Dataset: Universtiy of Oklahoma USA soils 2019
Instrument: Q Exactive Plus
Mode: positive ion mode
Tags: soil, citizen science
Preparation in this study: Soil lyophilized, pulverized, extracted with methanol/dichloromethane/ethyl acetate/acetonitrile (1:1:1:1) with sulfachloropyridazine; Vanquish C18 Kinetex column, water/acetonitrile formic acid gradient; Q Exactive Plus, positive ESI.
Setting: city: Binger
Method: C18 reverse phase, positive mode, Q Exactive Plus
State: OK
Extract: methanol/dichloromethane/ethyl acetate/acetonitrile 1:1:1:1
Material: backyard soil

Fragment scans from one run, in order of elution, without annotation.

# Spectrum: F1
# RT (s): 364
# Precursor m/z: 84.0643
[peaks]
56.0502 / 100
67.0548 / 6
END

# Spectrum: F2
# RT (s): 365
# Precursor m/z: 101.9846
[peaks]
56.9655 / 100
61.0076 / 1
70.0132 / 13
79.0184 / 51
88.0235 / 19
END

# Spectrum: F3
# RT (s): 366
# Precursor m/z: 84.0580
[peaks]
56.0502 / 100
84.0559 / 89
END

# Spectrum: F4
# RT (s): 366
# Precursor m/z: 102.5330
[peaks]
56.9655 / 100
70.0130 / 10
79.0184 / 51
88.0237 / 20
END

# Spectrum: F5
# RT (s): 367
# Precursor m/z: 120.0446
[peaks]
56.0503 / 9
58.0656 / 5
74.0604 / 11
102.0917 / 100
120.0442 / 23
END

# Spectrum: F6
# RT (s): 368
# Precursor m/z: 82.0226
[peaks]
56.9655 / 100
67.0424 / 7
79.0182 / 7
END

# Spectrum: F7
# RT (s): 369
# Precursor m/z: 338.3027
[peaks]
338.1077 / 16
338.1487 / 1
338.1924 / 2
338.2376 / 10
338.3023 / 100
END

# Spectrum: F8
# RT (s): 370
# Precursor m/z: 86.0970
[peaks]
56.0504 / 3
58.0659 / 4
69.0340 / 11
69.0705 / 27
86.0968 / 100
END

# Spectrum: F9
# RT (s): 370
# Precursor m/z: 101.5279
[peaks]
56.9655 / 100
59.0610 / 4
61.0078 / 2
70.0131 / 17
79.0183 / 49
88.0235 / 16
97.9916 / 2
END

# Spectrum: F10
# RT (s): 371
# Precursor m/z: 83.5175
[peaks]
56.0502 / 100
57.9579 / 51
61.9543 / 55
69.9932 / 52
END

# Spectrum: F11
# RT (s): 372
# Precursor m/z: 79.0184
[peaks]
52.3535 / 6
61.0113 / 10
62.9819 / 6
63.9984 / 64
71.8149 / 10
79.0217 / 100
END

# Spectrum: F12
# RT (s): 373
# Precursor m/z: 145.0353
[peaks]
60.9872 / 3
62.9297 / 7
78.9975 / 5
84.9601 / 3
97.0080 / 11
99.0036 / 1
103.9559 / 2
104.0086 / 4
120.0238 / 3
121.9662 / 16
122.0193 / 100
140.0302 / 3
145.0352 / 25
END

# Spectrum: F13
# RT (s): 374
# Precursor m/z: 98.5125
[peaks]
56.9655 / 100
57.0452 / 2
70.0656 / 4
END

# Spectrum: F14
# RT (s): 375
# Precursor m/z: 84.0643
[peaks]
55.0549 / 2
56.0502 / 100
67.0550 / 3
END

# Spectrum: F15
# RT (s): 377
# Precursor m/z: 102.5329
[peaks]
56.9655 / 100
61.0081 / 2
70.0131 / 15
79.0184 / 43
88.0236 / 20
END

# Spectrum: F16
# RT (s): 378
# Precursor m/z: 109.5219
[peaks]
69.0453 / 2
72.9377 / 3
77.9992 / 10
82.0660 / 1
86.0067 / 3
87.0044 / 100
90.9481 / 3
96.0096 / 14
98.0139 / 3
END

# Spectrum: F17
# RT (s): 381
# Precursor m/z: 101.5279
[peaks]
56.9655 / 100
59.0610 / 5
61.0078 / 1
70.0131 / 16
79.0183 / 48
88.0235 / 16
97.9916 / 2
END

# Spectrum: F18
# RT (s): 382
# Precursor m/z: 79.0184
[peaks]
51.7717 / 6
61.0112 / 11
61.9409 / 5
62.0190 / 5
63.9984 / 46
71.5643 / 9
79.0217 / 100
END

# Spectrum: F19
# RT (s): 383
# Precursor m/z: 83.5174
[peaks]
50.0799 / 17
50.6901 / 17
56.0502 / 100
74.2897 / 20
END

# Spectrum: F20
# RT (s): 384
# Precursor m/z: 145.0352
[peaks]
60.9872 / 4
62.9297 / 8
78.9975 / 7
84.9602 / 3
97.0079 / 12
99.0035 / 2
103.9559 / 3
104.0088 / 3
120.0236 / 2
121.9663 / 20
122.0193 / 100
140.0297 / 2
145.0352 / 24
END

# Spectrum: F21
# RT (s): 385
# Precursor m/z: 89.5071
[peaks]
61.0290 / 12
70.0657 / 4
72.0449 / 11
72.0813 / 100
END

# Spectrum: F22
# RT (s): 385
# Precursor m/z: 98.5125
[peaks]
55.0550 / 1
56.0503 / 1
56.9655 / 100
57.0455 / 4
70.0656 / 5
END

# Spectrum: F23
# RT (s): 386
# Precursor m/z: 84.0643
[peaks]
56.0502 / 100
60.0272 / 3
68.0034 / 3
END

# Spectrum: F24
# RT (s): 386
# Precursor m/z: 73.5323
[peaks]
56.0502 / 100
57.0342 / 42
57.7827 / 7
71.1862 / 24
END

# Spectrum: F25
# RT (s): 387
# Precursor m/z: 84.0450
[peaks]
56.0502 / 21
67.0549 / 1
84.0449 / 100
END

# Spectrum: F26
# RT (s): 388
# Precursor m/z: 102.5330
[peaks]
56.9655 / 100
68.0093 / 1
70.0131 / 14
76.9555 / 1
79.0184 / 37
88.0235 / 13
91.0282 / 2
END

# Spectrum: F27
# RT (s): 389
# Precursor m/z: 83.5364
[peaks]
56.0501 / 100
72.2220 / 65
END

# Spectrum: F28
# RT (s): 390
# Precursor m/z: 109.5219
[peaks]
69.0454 / 3
72.9376 / 4
77.9992 / 9
86.0067 / 4
87.0044 / 100
90.9480 / 3
96.0096 / 12
98.0138 / 3
END

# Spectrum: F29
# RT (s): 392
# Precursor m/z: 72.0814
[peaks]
55.0186 / 4
55.0550 / 36
57.0580 / 11
68.0223 / 1
72.0813 / 100
END

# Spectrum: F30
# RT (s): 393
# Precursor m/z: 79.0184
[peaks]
51.6355 / 5
53.9553 / 5
61.0113 / 10
63.9984 / 66
71.1775 / 17
79.0217 / 100
END
